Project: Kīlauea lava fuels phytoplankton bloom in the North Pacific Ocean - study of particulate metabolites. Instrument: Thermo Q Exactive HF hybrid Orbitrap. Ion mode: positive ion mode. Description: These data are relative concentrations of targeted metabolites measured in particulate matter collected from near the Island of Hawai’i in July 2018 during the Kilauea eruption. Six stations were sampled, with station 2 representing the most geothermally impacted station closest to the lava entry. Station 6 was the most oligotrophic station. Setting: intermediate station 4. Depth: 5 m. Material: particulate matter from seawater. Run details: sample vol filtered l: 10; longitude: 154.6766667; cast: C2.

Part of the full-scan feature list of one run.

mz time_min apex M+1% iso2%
370.259 7.95 6.4e4 - -
253.143 7.95 6.1e4 - -
102.042 7.95 4.9e4 - -
245.175 7.96 7.2e4 - -
209.154 7.96 5.8e4 - -
208.170 7.96 5.1e4 - -
227.164 7.96 4.8e4 - -
197.020 7.96 4.3e4 - -
203.112 7.96 4.0e4 - -
198.185 7.97 3.5e5 12 -
266.173 7.97 3.3e5 14 -
289.249 7.97 2.6e5 17 -
180.175 7.97 2.1e5 12 -
163.148 7.97 7.7e4 - -
181.159 7.97 6.6e4 - -
152.143 7.97 5.9e4 - -
124.112 7.97 3.7e4 - -
213.018 7.97 3.5e4 - -
182.599 7.97 6.1e4 - -
179.086 7.98 6.9e4 - -
222.627 7.98 6.5e4 - -
375.201 7.98 3.8e4 - -
358.175 7.98 3.0e5 - -
236.086 7.98 1.9e5 - -
312.169 7.98 9.0e4 - -
243.159 7.98 4.6e4 - -
380.157 7.98 3.4e4 - -
167.143 7.99 4.5e4 - -
231.159 8.00 1.8e5 - -
351.159 8.00 9.7e4 - -
196.596 8.00 8.3e4 - -
176.083 8.00 6.2e4 - -
213.148 8.00 4.9e4 - -
183.988 8.00 4.5e4 - -
359.181 8.00 8.6e4 - -
111.522 8.00 4.6e4 - -
111.020 8.01 4.8e5 - -
188.563 8.02 2.1e5 - -
141.983 8.03 5.2e4 - -
113.518 8.03 3.4e4 - -
111.021 8.03 4.9e5 - -
223.096 8.03 9.4e4 - -
311.136 8.03 7.4e4 - -
169.017 8.04 4.4e4 - -
290.964 8.04 3.4e4 - -
177.055 8.04 1.2e5 - -
196.550 8.04 3.8e4 - -
261.128 8.05 3.8e4 - -
102.026 8.05 5.7e4 - -
156.991 8.06 2.0e5 - -
195.102 8.06 5.1e4 - -
102.092 8.07 6.6e4 - -
193.102 8.07 1.1e5 - -
389.192 8.07 7.0e4 - -
120.024 8.07 5.2e4 - -
111.021 8.08 5.5e5 - -
156.991 8.08 1.9e5 - -
428.268 8.08 9.6e4 29 30
111.522 8.09 5.8e4 - -
102.026 8.09 6.2e4 - -
183.988 8.10 4.4e4 - -
111.021 8.10 4.7e5 - -
188.563 8.10 2.3e5 - -
179.107 8.10 3.8e4 - -
249.185 8.11 9.1e4 - -
331.190 8.11 5.6e4 - -
396.322 8.11 3.5e4 - -
111.021 8.11 4.9e5 - -
430.283 8.11 1.6e5 27 34
197.020 8.11 5.9e4 - -
183.988 8.13 4.0e4 - -
102.092 8.13 5.9e4 - -
267.195 8.14 1.4e5 18 -
209.077 8.15 7.6e4 - -
530.333 8.15 5.8e4 - -
156.991 8.16 1.8e5 - -
295.227 8.16 6.9e4 - -
102.092 8.16 6.8e4 - -
111.522 8.16 4.4e4 - -
304.690 8.16 3.8e4 - -
95.050 8.16 2.2e5 - -
151.005 8.16 3.9e4 - -
141.983 8.17 5.1e4 - -
181.988 8.17 3.5e4 - -
111.021 8.17 4.6e5 - -
102.128 8.17 1.6e5 - -
181.159 8.18 5.3e4 - -
199.169 8.19 9.4e4 - -
163.148 8.19 3.7e4 - -
156.991 8.19 2.0e5 - -
200.991 8.19 4.9e4 - -
197.020 8.19 4.3e4 - -
102.042 8.20 5.2e4 - -
313.237 8.20 4.3e4 - -
331.248 8.21 8.5e4 - -
111.522 8.21 4.6e4 - -
141.983 8.21 4.4e4 - -
179.014 8.21 4.1e4 - -
101.769 8.21 4.1e4 - -
102.301 8.21 3.7e4 - -
188.563 8.22 1.8e5 - -
172.115 8.22 4.9e4 - -
183.988 8.23 4.2e4 - -
325.125 8.23 4.2e4 - -
95.044 8.23 2.6e5 - -
225.196 8.24 3.3e5 - -
156.991 8.24 1.9e5 - -
315.096 8.24 3.6e4 - -
293.211 8.24 7.7e4 - -
222.627 8.24 6.2e4 - -
141.983 8.24 4.4e4 - -
277.107 8.25 3.8e5 16 -
102.092 8.25 6.6e4 - -
183.139 8.26 1.3e5 - -
181.090 8.26 1.2e5 - -
285.137 8.26 1.1e5 - -
223.162 8.26 2.5e5 16 -
141.983 8.26 5.6e4 - -
102.043 8.26 4.5e4 - -
230.248 8.26 3.8e4 - -
156.991 8.27 1.8e5 - -
226.199 8.27 5.1e4 - -
184.133 8.27 4.6e4 - -
188.563 8.28 1.8e5 - -
260.555 8.29 4.1e4 - -
479.076 8.29 3.5e4 - -
95.050 8.30 2.5e5 - -
111.522 8.30 5.2e4 - -
209.036 8.30 4.0e4 - -
147.008 8.32 3.6e4 - -
156.991 8.32 1.9e5 - -
116.053 8.32 1.4e5 - -
209.077 8.32 8.6e4 - -
169.009 8.32 5.8e4 - -
111.522 8.32 4.5e4 - -
257.158 8.33 4.6e4 - -
188.563 8.34 2.2e5 - -
183.136 8.34 6.8e4 - -
218.157 8.35 4.1e4 - -
111.021 8.35 5.3e5 - -
101.769 8.36 3.6e4 - -
102.092 8.36 7.2e4 - -
183.988 8.36 4.6e4 - -
95.050 8.37 2.2e5 - -
167.548 8.38 8.4e4 - -
194.059 8.38 3.8e4 - -
172.038 8.38 3.7e4 - -
173.078 8.38 3.6e4 - -
111.522 8.38 3.9e4 - -
260.258 8.38 3.8e4 - -
285.206 8.40 3.5e4 - -
104.031 8.40 6.2e5 - -
111.020 8.40 5.0e5 - -
95.049 8.41 1.7e5 - -
102.092 8.41 6.9e4 - -
200.991 8.42 4.4e4 - -
268.154 8.42 3.9e4 - -
181.048 8.44 1.4e5 - -
450.270 8.44 5.3e4 - -
102.026 8.44 4.7e4 - -
193.159 8.44 4.4e4 - -
211.169 8.44 4.3e4 - -
415.233 8.44 7.3e4 - -
293.211 8.44 6.3e4 - -
217.122 8.44 5.9e4 - -
197.020 8.44 5.7e4 - -
250.178 8.45 4.2e4 - -
235.133 8.45 3.8e4 - -
228.196 8.46 6.5e5 - -
200.991 8.46 4.8e4 - -
222.627 8.46 6.4e4 - -
111.021 8.47 5.1e5 - -
183.988 8.47 4.7e4 - -
111.522 8.47 4.6e4 - -
188.563 8.48 2.2e5 - -
156.991 8.48 1.8e5 - -
229.199 8.48 9.2e4 - -
273.253 8.48 3.5e4 - -
99.014 8.49 4.1e4 - -
141.983 8.50 5.0e4 - -
111.522 8.50 3.8e4 - -
102.092 8.51 5.7e4 - -
218.157 8.51 3.7e4 - -
251.200 8.52 3.7e4 - -
104.532 8.53 6.2e4 - -
95.050 8.53 1.9e5 - -
316.248 8.53 5.3e4 - -
99.014 8.54 3.5e4 - -
156.991 8.54 1.9e5 - -
172.169 8.54 1.4e5 - -
125.038 8.54 1.4e5 - -
198.017 8.54 3.8e4 - -
276.015 8.55 9.7e4 - -
109.042 8.55 9.0e4 - -
111.522 8.55 5.0e4 - -
111.020 8.56 4.7e5 - -
102.092 8.56 6.1e4 - -
102.301 8.56 3.5e4 - -
269.211 8.56 1.3e5 - -
102.042 8.56 7.4e4 - -
